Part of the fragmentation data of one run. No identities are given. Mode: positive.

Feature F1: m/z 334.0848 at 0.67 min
Mass:
293.0583; 288.0530; 270.0424; 311.0689; 158.9740; 294.0625; 252.0308; 334.0830; 176.9845; 289.0564; 271.0453; 312.0720; 224.0365; 257.0809
RA:
999; 781; 726; 284; 113; 88; 76; 72; 58; 57; 53; 26; 22; 13

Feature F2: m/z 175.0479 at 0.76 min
Mass:
156.0114; 175.0481; 157.0149; 148.0426; 131.0416; 86.0964; 158.0066; 125.0025; 56.9651; 83.0855; 151.9376; 55.0182; 122.0363; 130.0651
RA:
999; 572; 146; 87; 69; 63; 62; 58; 46; 42; 40; 37; 36; 35

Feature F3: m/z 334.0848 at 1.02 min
Mass:
288.0530; 293.0584; 270.0424; 311.0690; 158.9740; 252.0312; 294.0619; 289.0563; 176.9846; 271.0450; 334.0846; 312.0725; 224.0370; 167.9739
RA:
999; 951; 916; 236; 111; 84; 80; 70; 66; 66; 56; 25; 21; 11

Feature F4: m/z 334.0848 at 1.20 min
Mass:
293.0582; 288.0529; 270.0423; 311.0688; 158.9739; 294.0626; 252.0311; 334.0846; 289.0560; 271.0455; 176.9846; 312.0726; 224.0366
RA:
999; 859; 796; 259; 119; 84; 77; 70; 68; 66; 61; 22; 19

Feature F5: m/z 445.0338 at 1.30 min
Mass:
224.0005; 134.0602; 297.0316; 315.0424; 296.0242; 273.0312; 272.0240; 242.0110; 360.0772; 339.0426; 194.9612; 205.9897; 314.0340; 222.9924
RA:
999; 619; 578; 398; 388; 319; 257; 229; 212; 193; 186; 178; 176; 174

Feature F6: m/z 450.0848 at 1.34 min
Mass:
273.0418; 364.0837; 224.0004; 406.0934; 388.0841; 386.0671; 255.0308; 363.0736; 230.0097; 271.0255; 134.0603; 274.0446; 300.0321; 346.0720
RA:
999; 713; 639; 432; 360; 279; 264; 210; 182; 167; 155; 141; 140; 126

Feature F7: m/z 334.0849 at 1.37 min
Mass:
293.0583; 288.0529; 270.0423; 311.0688; 158.9739; 252.0311; 294.0623; 289.0558; 334.0850; 176.9845; 271.0444; 224.0368; 312.0746; 291.1820
RA:
999; 969; 869; 264; 123; 84; 81; 64; 62; 62; 57; 26; 22; 15

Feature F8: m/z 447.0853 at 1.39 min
Mass:
361.0840; 270.0423; 288.0532; 385.0845; 136.0394; 134.0600; 360.0761; 362.0879; 178.0501; 429.0731; 411.0624; 271.0604; 230.9825; 392.0690
RA:
999; 466; 422; 262; 230; 226; 193; 148; 143; 102; 57; 54; 52; 52

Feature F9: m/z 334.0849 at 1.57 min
Mass:
293.0583; 288.0529; 270.0424; 311.0688; 158.9740; 252.0312; 294.0626; 289.0559; 334.0854; 271.0454; 299.0343; 176.9845; 287.0343; 291.1815
RA:
999; 856; 789; 248; 104; 85; 83; 68; 67; 54; 53; 51; 45; 37

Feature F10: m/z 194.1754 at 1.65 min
Mass:
165.0883; 135.0441; 177.0544; 110.0601; 167.0340; 149.0598; 176.0702; 153.0545; 69.0448; 152.0703; 56.9651; 81.0700; 149.0962; 93.0699
RA:
999; 135; 116; 107; 57; 51; 45; 43; 39; 37; 37; 36; 36; 36

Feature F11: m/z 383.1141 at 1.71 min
Mass:
301.0316; 289.0320; 319.0404; 151.0729; 302.0340; 290.0354; 303.0277; 259.0200; 139.0727; 291.0292; 337.0655; 247.0213; 183.0987; 130.0655
RA:
999; 753; 284; 277; 256; 201; 200; 185; 178; 140; 131; 109; 95; 81

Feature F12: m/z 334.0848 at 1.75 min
Mass:
288.0528; 293.0581; 270.0423; 311.0687; 158.9739; 299.0346; 287.0346; 294.0623; 252.0309; 289.0558; 176.9845; 271.0457; 257.0246; 334.0852
RA:
999; 938; 881; 239; 120; 108; 108; 80; 76; 76; 70; 62; 50; 49

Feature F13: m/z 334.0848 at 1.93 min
Mass:
293.0582; 288.0529; 270.0423; 311.0687; 158.9740; 252.0309; 294.0624; 289.0557; 271.0451; 334.0848; 176.9847; 224.0369; 312.0733; 167.9740
RA:
999; 968; 864; 235; 130; 80; 78; 66; 64; 61; 60; 20; 20; 12

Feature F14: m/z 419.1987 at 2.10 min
Mass:
249.1071; 205.0809; 237.1071; 419.2025; 161.0544; 250.1098; 193.0812; 206.0845; 134.0963; 173.0544
RA:
999; 643; 151; 103; 84; 46; 26; 24; 11; 11

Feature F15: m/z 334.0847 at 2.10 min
Mass:
288.0529; 293.0582; 270.0423; 311.0688; 158.9739; 294.0627; 252.0309; 289.0558; 271.0452; 176.9845; 334.0852; 224.0369; 223.0051; 312.0736
RA:
999; 977; 855; 238; 125; 84; 75; 75; 69; 64; 62; 23; 23; 20

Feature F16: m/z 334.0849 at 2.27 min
Mass:
293.0584; 288.0530; 270.0424; 311.0690; 158.9740; 294.0620; 252.0311; 334.0856; 176.9847; 289.0563; 271.0451; 153.0884; 165.0886; 224.0369
RA:
999; 985; 905; 261; 135; 89; 86; 82; 71; 68; 60; 52; 48; 25

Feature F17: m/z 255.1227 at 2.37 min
Mass:
255.1197; 173.0962; 191.1067; 219.1015; 210.1126; 99.0442; 237.1108; 168.1019; 201.0911; 177.0904; 164.1071; 159.0805; 145.1012; 125.0598
RA:
999; 910; 891; 534; 451; 391; 377; 367; 342; 338; 268; 207; 205; 201

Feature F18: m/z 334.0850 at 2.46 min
Mass:
293.0584; 288.0530; 270.0424; 311.0690; 158.9740; 334.0864; 252.0310; 294.0655; 289.0572; 176.9847; 271.0493; 151.0727; 165.0885; 153.0886
RA:
999; 974; 861; 247; 115; 87; 80; 73; 70; 57; 47; 46; 46; 38

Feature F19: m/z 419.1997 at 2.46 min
Mass:
249.1072; 205.0810; 419.2032; 161.0546; 237.1073; 250.1101; 193.0808; 134.0962; 279.1569; 245.0862; 206.0829
RA:
999; 300; 106; 94; 87; 58; 26; 17; 17; 13; 12

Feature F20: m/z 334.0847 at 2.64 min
Mass:
293.0583; 288.0529; 270.0424; 311.0688; 158.9739; 334.0849; 252.0310; 294.0616; 151.0727; 247.0601; 271.0462; 176.9846; 289.0579; 219.0648
RA:
999; 834; 765; 264; 102; 85; 75; 65; 58; 56; 54; 49; 44; 24

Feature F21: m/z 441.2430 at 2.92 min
Mass:
195.0990; 165.0884; 153.0884; 183.0990; 151.0727; 227.1252; 345.1641; 181.0834; 196.1027; 409.2171; 163.0724; 239.1248; 139.0727; 271.1512
RA:
999; 656; 413; 350; 300; 231; 113; 72; 48; 41; 37; 33; 28; 25

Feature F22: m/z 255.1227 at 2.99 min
Mass:
123.0440; 191.1067; 255.1245; 219.1015; 237.1118; 210.1123; 97.0648; 209.1150; 173.0961; 236.1110; 198.1126; 201.0909; 141.0548; 238.1075
RA:
999; 912; 906; 783; 569; 349; 330; 276; 260; 212; 174; 169; 134; 122

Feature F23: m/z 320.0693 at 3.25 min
Mass:
279.0427; 256.0268; 274.0374; 297.0532; 259.0602; 320.0695; 179.1068; 280.0457; 158.9740; 151.0391; 285.0757; 238.0155; 161.0962; 206.0423
RA:
999; 727; 726; 216; 156; 139; 109; 85; 76; 73; 68; 67; 55; 46

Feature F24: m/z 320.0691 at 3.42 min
Mass:
279.0426; 256.0267; 274.0374; 297.0530; 320.0690; 280.0448; 301.1162; 158.9739; 261.0757; 238.0150; 123.1168; 243.0651; 231.0653; 161.0960
RA:
999; 661; 642; 207; 153; 87; 82; 77; 72; 70; 68; 67; 64; 62

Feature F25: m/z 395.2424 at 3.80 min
Mass:
395.2456; 359.2224; 153.0546; 249.1238; 109.1012; 187.1481; 139.0391; 145.1012; 123.0440; 107.0855; 377.1926; 327.1952; 121.1012; 189.1638
RA:
999; 785; 718; 702; 592; 570; 568; 549; 538; 499; 497; 496; 484; 433

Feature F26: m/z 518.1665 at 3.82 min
Mass:
198.1127; 303.0507; 273.0757; 285.0760; 151.0728; 231.0653; 199.1160; 153.0910; 181.0860; 139.0733; 286.0795; 163.0730; 274.0798; 288.0623
RA:
999; 151; 128; 72; 72; 64; 58; 57; 47; 39; 28; 28; 27; 27

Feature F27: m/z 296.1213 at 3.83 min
Mass:
259.0964; 241.0858; 203.1066; 277.1068; 231.1016; 217.0858; 193.0495; 260.0999; 242.0891; 213.0910; 278.1102; 204.1100; 205.0858; 229.0858
RA:
999; 960; 623; 566; 422; 338; 314; 313; 293; 205; 182; 156; 126; 125

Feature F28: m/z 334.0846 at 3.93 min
Mass:
293.0583; 288.0530; 270.0424; 311.0689; 334.0849; 158.9740; 294.0611; 252.0310; 289.0557; 257.0809; 271.0447; 176.9845; 312.0720; 224.0367
RA:
999; 679; 669; 224; 124; 99; 91; 70; 56; 53; 48; 37; 20; 16

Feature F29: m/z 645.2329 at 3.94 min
Mass:
448.1290; 392.0665; 336.0038; 449.1322; 393.0694; 345.0164; 374.0560; 350.0558; 278.9825; 334.9965; 419.0907; 337.0069; 391.0635; 180.1017
RA:
999; 953; 161; 128; 104; 60; 48; 26; 21; 20; 16; 14; 13; 11

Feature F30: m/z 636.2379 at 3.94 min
Mass:
636.2392; 457.1451; 439.1342; 278.0502; 458.1473; 442.0851; 180.1020; 456.1507; 124.0394; 440.1371; 472.1314; 138.0914; 471.1255; 362.0710
RA:
999; 776; 171; 165; 125; 88; 63; 56; 44; 36; 35; 30; 23; 22

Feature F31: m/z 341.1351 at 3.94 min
Mass:
341.1359; 201.0887; 163.0366; 220.9744; 176.0682; 243.9905; 202.0920; 189.0547; 202.9636; 188.0682; 126.0914; 181.1224; 261.0751; 219.0663
RA:
999; 480; 149; 71; 51; 44; 31; 28; 13; 13; 11; 11; 8; 7

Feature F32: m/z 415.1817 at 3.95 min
Mass:
163.0241; 331.1627; 373.1691; 58.0655; 245.1516; 218.0789; 312.1708; 220.0945; 330.1531; 261.1463; 193.0471; 225.1602; 203.0912; 253.1556
RA:
999; 319; 305; 138; 129; 129; 80; 76; 66; 62; 50; 40; 37; 35

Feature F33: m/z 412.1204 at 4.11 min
Mass:
394.1107; 412.1213; 395.1139; 257.1497; 227.0703; 347.1154; 265.1910; 140.0529; 332.0916; 253.1551; 333.0990; 265.1162; 188.0684; 379.0870
RA:
999; 337; 153; 101; 100; 95; 44; 43; 42; 38; 31; 28; 26; 25

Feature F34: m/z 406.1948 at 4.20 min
Mass:
406.1922; 293.1107; 389.0327; 375.1414; 389.1957; 288.0628; 287.0588; 319.0269; 294.1142; 275.0374; 389.1562; 301.0172; 273.0215; 315.1336
RA:
999; 920; 131; 119; 117; 112; 107; 96; 76; 73; 68; 63; 62; 61

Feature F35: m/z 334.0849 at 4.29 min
Mass:
293.0582; 273.0952; 270.0424; 288.0529; 334.0841; 311.0687; 274.0976; 272.0918; 294.0611; 158.9739; 252.0308; 297.0956; 271.0437; 289.0556
RA:
999; 688; 636; 626; 228; 220; 123; 121; 85; 81; 68; 53; 42; 40

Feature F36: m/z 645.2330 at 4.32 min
Mass:
392.0666; 448.1292; 336.0040; 449.1322; 393.0694; 345.0166; 374.0563; 350.0563; 419.0905; 334.9962; 278.9827; 391.0631; 180.1022; 280.0499
RA:
999; 930; 162; 111; 103; 63; 46; 25; 22; 20; 18; 14; 14; 12

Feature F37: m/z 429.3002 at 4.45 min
Mass:
429.2950; 411.2894; 393.2787; 85.0648; 287.2006; 251.1794; 113.0597; 269.1900; 281.2263; 375.2678; 412.2892; 95.0856; 169.1011; 159.1168
RA:
999; 766; 733; 715; 591; 559; 455; 410; 327; 276; 275; 265; 221; 199

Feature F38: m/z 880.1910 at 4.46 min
Mass:
392.0663; 448.1289; 336.0039; 449.1319; 683.0854; 393.0691; 564.0649; 345.0164; 508.0015; 374.0559; 684.0885; 665.0754; 582.0762; 350.0554
RA:
999; 933; 147; 136; 116; 116; 63; 61; 59; 39; 29; 28; 28; 24

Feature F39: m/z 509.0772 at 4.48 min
Mass:
509.0768; 453.0142; 347.9926; 217.0497; 454.0167; 396.9983; 477.2092; 383.0099; 233.0807; 452.0052; 491.2242; 348.9998; 414.0027; 331.9963
RA:
999; 675; 104; 89; 87; 72; 55; 49; 48; 45; 41; 36; 34; 32

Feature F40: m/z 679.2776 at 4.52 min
Mass:
377.1270; 679.2774; 359.1164; 237.0798; 179.1067; 255.0906; 378.1304; 400.1429; 319.1540; 395.1373; 360.1198; 343.0271; 539.2301; 283.1329
RA:
999; 601; 391; 250; 122; 122; 107; 103; 59; 45; 42; 38; 38; 34

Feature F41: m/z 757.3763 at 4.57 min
Mass:
437.2158; 343.1514; 438.2188; 203.1043; 401.1950; 163.0366; 344.1548; 419.2045
RA:
999; 208; 175; 57; 38; 24; 23; 12

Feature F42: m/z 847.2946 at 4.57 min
Mass:
415.2336; 433.0697; 312.1706; 415.0593; 434.1170; 376.0487; 199.1442; 358.0378; 302.1500; 378.0506; 369.0538; 171.1492; 217.0972; 416.2368
RA:
999; 825; 694; 496; 395; 350; 310; 307; 285; 275; 253; 239; 178; 170

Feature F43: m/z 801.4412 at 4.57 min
Mass:
387.2142; 437.2158; 247.1669; 388.2175; 438.2189; 434.2075; 248.1703; 434.7082; 401.1949; 163.0364; 58.0654
RA:
999; 484; 348; 149; 84; 55; 35; 27; 24; 13; 11

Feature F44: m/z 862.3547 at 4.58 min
Mass:
448.1288; 392.0663; 449.1320; 336.0038; 393.0690; 345.0164; 374.0561; 665.2499; 622.1951; 446.1333; 390.0712; 391.0607; 350.0552; 334.9956
RA:
999; 845; 134; 108; 90; 43; 40; 26; 22; 20; 19; 19; 18; 17

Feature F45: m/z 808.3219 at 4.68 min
Mass:
611.2167; 391.0710; 392.0719; 414.1120; 121.1012; 612.2196; 307.0135; 228.0596; 471.1701; 335.0083; 230.0753; 448.1299; 274.0650; 396.1010
RA:
999; 445; 253; 245; 232; 224; 212; 140; 123; 107; 105; 100; 92; 91

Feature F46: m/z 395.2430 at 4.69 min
Mass:
149.1325; 69.0700; 177.1638; 135.1169; 109.1012; 95.0855; 107.0856; 121.1012; 205.0860; 191.0703; 359.2227; 93.0699; 153.0546; 81.0699
RA:
999; 878; 810; 800; 779; 727; 718; 688; 661; 623; 569; 567; 565; 539

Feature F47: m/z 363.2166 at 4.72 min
Mass:
363.2192; 345.2057; 123.0440; 223.1692; 327.1952; 309.1848; 205.1587; 95.0855; 141.0546; 107.0855; 81.0699; 95.0491; 201.0910; 299.2003
RA:
999; 911; 873; 732; 707; 452; 434; 365; 347; 338; 336; 306; 302; 222

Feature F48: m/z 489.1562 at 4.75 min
Mass:
392.0663; 448.1290; 336.0038; 393.0692; 449.1322; 345.0165; 374.0558; 350.0556; 334.9955; 278.9823; 391.0582; 180.1019; 419.0901; 280.0501
RA:
999; 736; 198; 114; 102; 97; 51; 38; 34; 33; 30; 21; 19; 18

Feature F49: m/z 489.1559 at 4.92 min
Mass:
392.0660; 448.1286; 336.0036; 393.0688; 449.1317; 345.0162; 374.0556; 350.0555; 334.9953; 278.9821; 391.0580; 180.1018; 419.0897; 280.0499
RA:
999; 726; 211; 114; 108; 99; 57; 37; 34; 34; 31; 20; 19; 18

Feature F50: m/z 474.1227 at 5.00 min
Mass:
271.0599; 270.0523; 289.0707; 434.1133; 186.0584; 378.0505; 244.0728; 456.1109; 86.0964; 245.0806; 286.0293; 188.0739; 315.0313; 287.0331
RA:
999; 480; 267; 221; 212; 212; 176; 171; 162; 156; 156; 141; 121; 119

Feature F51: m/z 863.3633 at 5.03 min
Mass:
392.0663; 448.1291; 622.2325; 604.2228; 336.0036; 666.2592; 449.1330; 393.0689; 469.1544; 576.2278; 425.1275; 345.0159; 394.0439; 561.2106
RA:
999; 879; 144; 135; 135; 128; 120; 112; 110; 98; 55; 53; 44; 40

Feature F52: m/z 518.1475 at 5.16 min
Mass:
273.0757; 315.0862; 471.1070; 311.0549; 283.0600; 489.1176; 472.1099; 274.0791; 316.0892; 198.1125; 458.1268; 312.0594; 490.1212; 255.0651
RA:
999; 684; 155; 137; 125; 106; 79; 77; 58; 55; 53; 53; 51; 47

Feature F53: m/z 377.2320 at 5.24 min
Mass:
145.1013; 377.2369; 341.2115; 119.0856; 109.1013; 187.1483; 147.1168; 327.1953; 359.2220; 95.0855; 81.0699; 105.0699; 123.0441; 107.0856
RA:
999; 991; 960; 877; 848; 827; 787; 701; 697; 673; 668; 664; 663; 631

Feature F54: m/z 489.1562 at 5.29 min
Mass:
392.0661; 448.1287; 336.0037; 393.0689; 449.1318; 345.0164; 374.0557; 350.0553; 273.0756; 278.9824; 334.9951; 391.0577; 419.0898; 280.0502
RA:
999; 721; 202; 115; 100; 97; 54; 39; 34; 33; 32; 26; 21; 18

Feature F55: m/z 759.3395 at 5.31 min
Mass:
417.1583; 759.3395; 277.1111; 399.1474; 259.1004; 440.1742; 418.1618; 295.1216; 353.1424; 435.1691; 300.1271; 381.1370; 400.1505; 371.1525
RA:
999; 587; 407; 342; 170; 142; 128; 117; 57; 55; 50; 48; 42; 34

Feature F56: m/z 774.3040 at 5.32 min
Mass:
275.0730; 433.1306; 774.3047; 229.0675; 415.1195; 414.1125; 396.1014; 456.1468; 274.0644; 397.1088; 554.1592; 756.2939; 552.1454; 369.1140
RA:
999; 839; 571; 387; 353; 303; 260; 227; 222; 217; 204; 168; 157; 133

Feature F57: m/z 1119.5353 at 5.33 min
Mass:
759.3392; 417.1581; 760.3426; 399.1468; 440.1740; 277.1109; 418.1613; 295.1216; 259.1003; 435.1686; 300.1270; 353.1418; 441.1775; 400.1504
RA:
999; 553; 234; 147; 116; 110; 52; 41; 40; 38; 20; 18; 16; 15

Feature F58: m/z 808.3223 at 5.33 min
Mass:
611.2168; 391.0711; 396.1015; 612.2200; 307.0136; 392.0714; 335.0084; 593.2081; 121.1012; 383.1827; 414.1125; 448.1294; 352.1121; 243.1366
RA:
999; 318; 276; 229; 221; 173; 139; 118; 116; 113; 101; 97; 75; 67

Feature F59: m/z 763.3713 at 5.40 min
Mass:
419.1739; 279.1268; 763.3702; 401.1633; 297.1372; 442.1900; 420.1773; 302.1426; 261.1155; 280.1302; 402.1669; 417.1334; 291.1270; 437.1845
RA:
999; 793; 513; 437; 280; 169; 151; 90; 90; 85; 71; 63; 35; 34

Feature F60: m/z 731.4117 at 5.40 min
Mass:
385.1982; 369.2035; 245.1512; 229.1563; 386.2018; 163.0366; 370.2068; 384.1865; 383.1824; 246.1543; 230.1595
RA:
999; 664; 225; 162; 131; 126; 88; 20; 19; 18; 15

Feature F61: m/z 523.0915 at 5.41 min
Mass:
523.0925; 467.0295; 362.0081; 411.0145; 468.0323; 505.1065; 466.0215; 363.0146; 345.0051; 397.0251; 346.0128; 428.0188; 424.0112; 439.0356
RA:
999; 559; 121; 74; 66; 56; 52; 41; 41; 37; 36; 35; 29; 20

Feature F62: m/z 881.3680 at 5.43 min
Mass:
622.2326; 392.0662; 448.1289; 684.2695; 623.2352; 336.0034; 449.1317; 549.2082; 393.0690; 666.2595; 593.1934; 385.1984; 420.2165; 640.2437
RA:
999; 970; 797; 254; 217; 143; 140; 139; 130; 127; 123; 120; 115; 108

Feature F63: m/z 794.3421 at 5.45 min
Mass:
448.1288; 392.0666; 391.0709; 336.0040; 449.1320; 393.0692; 579.2272; 307.0135; 335.0077; 345.0166; 432.0972; 597.2381; 374.0567; 363.0759
RA:
999; 988; 229; 156; 141; 119; 116; 105; 71; 58; 46; 44; 36; 32

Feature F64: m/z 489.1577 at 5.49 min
Mass:
392.0662; 448.1287; 336.0038; 393.0690; 449.1317; 345.0163; 374.0557; 350.0555; 273.0756; 334.9957; 278.9823; 337.0060; 391.0575; 293.9931
RA:
999; 801; 204; 116; 113; 96; 52; 37; 36; 33; 32; 22; 21; 19

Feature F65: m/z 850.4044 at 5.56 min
Mass:
448.1291; 392.0665; 449.1322; 336.0038; 393.0692; 345.0166; 374.0562; 419.1741; 350.0551; 419.0905; 334.9952; 458.1639; 390.0696; 391.0610
RA:
999; 869; 130; 115; 94; 41; 31; 19; 18; 16; 16; 13; 13; 13

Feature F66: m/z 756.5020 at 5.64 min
Mass:
441.2269; 316.2845; 277.1070; 60.0447; 199.1329; 442.2304; 298.2740; 280.2635; 215.1277; 317.2878; 397.1989; 233.0806; 278.1105; 249.1118
RA:
999; 823; 490; 471; 185; 182; 115; 109; 102; 99; 50; 48; 46; 41

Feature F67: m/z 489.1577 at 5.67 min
Mass:
392.0660; 448.1285; 336.0036; 449.1317; 393.0689; 345.0163; 374.0556; 350.0553; 278.9823; 334.9951; 273.0757; 419.0896; 337.0067; 180.1018
RA:
999; 828; 209; 121; 118; 94; 51; 38; 34; 32; 24; 22; 19; 18

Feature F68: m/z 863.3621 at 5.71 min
Mass:
392.0663; 448.1289; 449.1320; 336.0038; 393.0692; 345.0164; 311.0446; 374.0559; 350.0553; 119.0855; 489.1555; 419.0907; 334.9955; 391.0593
RA:
999; 916; 170; 142; 140; 53; 44; 41; 26; 23; 22; 21; 20; 18

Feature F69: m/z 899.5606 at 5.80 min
Mass:
899.5562; 437.1930; 485.2870; 438.1959; 871.5603; 853.5522; 486.2907; 758.4810; 609.2617; 740.4648; 872.5537; 465.1292; 881.5530; 645.4319
RA:
999; 389; 101; 60; 41; 19; 15; 15; 14; 14; 11; 11; 10; 9

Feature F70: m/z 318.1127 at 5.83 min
Mass:
272.0807; 60.0447; 295.0964; 290.0912; 254.0697; 318.1135; 273.0845; 277.0898; 281.2664; 95.0856; 299.2775; 236.0581; 300.2899; 286.1807
RA:
999; 396; 315; 286; 113; 65; 64; 61; 58; 50; 48; 45; 43; 40

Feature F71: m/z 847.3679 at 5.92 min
Mass:
392.0663; 448.1291; 476.1239; 336.0041; 449.1330; 432.0971; 393.0691; 201.1640; 606.2397; 318.3002; 345.0172; 650.2653; 209.1289; 175.1483
RA:
999; 894; 207; 146; 135; 128; 119; 78; 77; 73; 58; 52; 51; 46

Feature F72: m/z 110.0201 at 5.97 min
Mass:
87.0041; 96.0093; 77.9987; 67.0544; 110.0201; 82.0652; 81.0698; 92.0495; 55.0545; 99.0133; 83.0491; 68.0496; 53.0389; 72.9372
RA:
999; 128; 91; 80; 70; 35; 33; 29; 29; 20; 19; 19; 19; 17

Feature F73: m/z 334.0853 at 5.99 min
Mass:
293.0583; 288.0529; 270.0424; 334.0848; 311.0690; 257.0809; 294.0615; 158.9739; 252.0305; 305.1942; 164.1515; 188.0557; 289.0558; 176.9843
RA:
999; 613; 592; 417; 248; 184; 91; 79; 64; 56; 56; 47; 44; 42

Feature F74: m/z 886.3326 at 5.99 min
Mass:
448.1288; 392.0662; 449.1320; 336.0037; 393.0691; 345.0163; 374.0558; 489.1563; 334.9956; 350.0551; 689.2254; 391.0577; 419.0895; 278.9823
RA:
999; 843; 151; 116; 93; 45; 32; 20; 17; 17; 16; 14; 14; 13

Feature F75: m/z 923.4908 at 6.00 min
Mass:
485.2870; 467.2765; 461.1932; 486.2905; 439.2109; 221.0784; 468.2794; 462.1966; 440.2144
RA:
999; 179; 178; 120; 40; 30; 22; 21; 14

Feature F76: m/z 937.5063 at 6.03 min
Mass:
461.1932; 467.2765; 499.3030; 221.0784; 462.1966; 468.2796; 500.3072; 325.0675; 502.2199; 423.2881
RA:
999; 822; 623; 119; 117; 106; 84; 28; 15; 11

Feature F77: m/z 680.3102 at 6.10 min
Mass:
465.1317; 609.2612; 412.1571; 680.3049; 438.1439; 637.2931; 263.2371; 364.0717; 610.2638; 440.1903; 466.1338; 245.2265; 421.1422; 337.2733
RA:
999; 632; 361; 296; 224; 196; 175; 148; 140; 131; 130; 129; 122; 111

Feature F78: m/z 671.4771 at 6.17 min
Mass:
355.2154; 373.2261; 671.4769; 396.2419; 337.2051; 356.2188; 374.2295; 397.2463; 391.2367; 378.2314; 239.2370; 319.1931; 401.2916; 338.2090
RA:
999; 870; 442; 430; 119; 100; 82; 49; 47; 25; 18; 17; 14; 11

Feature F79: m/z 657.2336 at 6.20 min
Mass:
448.1289; 392.0664; 336.0038; 449.1320; 393.0692; 460.1291; 345.0165; 657.2344; 374.0561; 461.1349; 419.0906; 405.0734; 334.9955; 350.0557
RA:
999; 987; 144; 126; 101; 58; 52; 44; 38; 21; 21; 21; 19; 19

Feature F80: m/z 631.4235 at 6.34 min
Mass:
335.1893; 376.2158; 353.1999; 281.1425; 336.1927; 263.1317; 317.1788; 304.1584; 377.2191; 354.2033; 282.1454; 358.2045
RA:
999; 259; 230; 199; 100; 98; 76; 46; 31; 24; 15; 13

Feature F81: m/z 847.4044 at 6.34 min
Mass:
411.2141; 271.1671; 412.2175; 163.0366; 351.1931; 392.0666; 448.1291; 147.1169; 272.1704; 105.0700; 83.0104; 476.1239; 449.1332; 432.0982
RA:
999; 333; 145; 113; 108; 107; 100; 40; 33; 30; 28; 26; 21; 15

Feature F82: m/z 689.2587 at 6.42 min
Mass:
392.0662; 448.1288; 492.1552; 404.0662; 436.0922; 405.0731; 336.0038; 460.1292; 348.0036; 393.0692; 449.1317; 406.0811; 461.1359; 493.1583
RA:
999; 912; 608; 232; 167; 153; 152; 150; 142; 128; 119; 115; 99; 92

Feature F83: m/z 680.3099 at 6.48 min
Mass:
465.1320; 609.2613; 412.1569; 680.3102; 438.1448; 637.2933; 466.1346; 610.2650; 421.1420; 364.0718; 440.1895; 447.1186; 336.0764; 270.0427
RA:
999; 674; 354; 267; 221; 207; 149; 143; 140; 118; 115; 106; 99; 93

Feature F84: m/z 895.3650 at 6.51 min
Mass:
296.0655; 459.1779; 297.0704; 460.1804
RA:
999; 326; 113; 38

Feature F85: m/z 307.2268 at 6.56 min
Mass:
137.0598; 165.1274; 109.0648; 307.2290; 81.0699; 95.0492; 95.0856; 81.0335; 67.0544; 83.0855; 275.2006; 79.0542; 69.0700; 107.0856
RA:
999; 606; 605; 581; 370; 234; 233; 218; 211; 207; 188; 128; 121; 117

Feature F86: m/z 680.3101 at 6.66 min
Mass:
465.1318; 609.2612; 412.1569; 680.3102; 637.2933; 438.1443; 610.2653; 421.1420; 440.1886; 364.0714; 466.1343; 288.0532; 336.0768; 447.1194
RA:
999; 679; 367; 298; 207; 188; 145; 134; 126; 121; 117; 104; 102; 98

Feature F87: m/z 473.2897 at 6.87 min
Mass:
251.0914; 473.2870; 147.1168; 69.0700; 107.0855; 455.2767; 83.0855; 119.0856; 121.1012; 161.1324; 93.0699; 133.1012; 81.0699; 95.0855
RA:
999; 502; 307; 300; 178; 172; 169; 150; 149; 145; 140; 140; 134; 129

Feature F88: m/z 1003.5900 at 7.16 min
Mass:
609.2608; 680.3099; 465.1315; 637.2922; 412.1565; 610.2637; 681.3130; 438.1441; 440.1883; 421.1415; 466.1340; 442.2039; 364.0713; 483.2061
RA:
999; 895; 809; 315; 306; 181; 175; 173; 102; 97; 87; 84; 82; 67

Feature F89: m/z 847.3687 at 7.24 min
Mass:
392.0663; 448.1291; 476.1239; 432.0976; 336.0040; 449.1330; 393.0686; 201.1638; 606.2386; 650.2641; 175.1483; 345.0167; 350.0558; 487.1149
RA:
999; 904; 275; 179; 159; 150; 120; 119; 119; 73; 59; 53; 52; 45

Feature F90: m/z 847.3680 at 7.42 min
Mass:
392.0662; 448.1288; 476.1237; 432.0974; 336.0037; 449.1333; 201.1638; 606.2384; 393.0690; 650.2639; 175.1481; 345.0169; 350.0556; 406.0815
RA:
999; 776; 272; 174; 145; 144; 129; 122; 114; 68; 62; 62; 52; 47

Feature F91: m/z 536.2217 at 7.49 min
Mass:
454.1676; 410.1414; 495.1945; 408.1259; 455.1703; 495.2710; 451.1679; 411.1439; 496.1986; 135.0804; 472.1789; 409.1419; 453.1737; 69.0700
RA:
999; 550; 344; 209; 142; 79; 74; 71; 70; 64; 61; 59; 28; 25

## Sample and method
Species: Alternaria
Instrument: Q Exactive
This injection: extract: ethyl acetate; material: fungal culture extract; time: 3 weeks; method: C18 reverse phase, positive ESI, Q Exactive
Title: Chemical and Genetic Fungal Diversity
Keywords: LCMS, ALTERNARIA
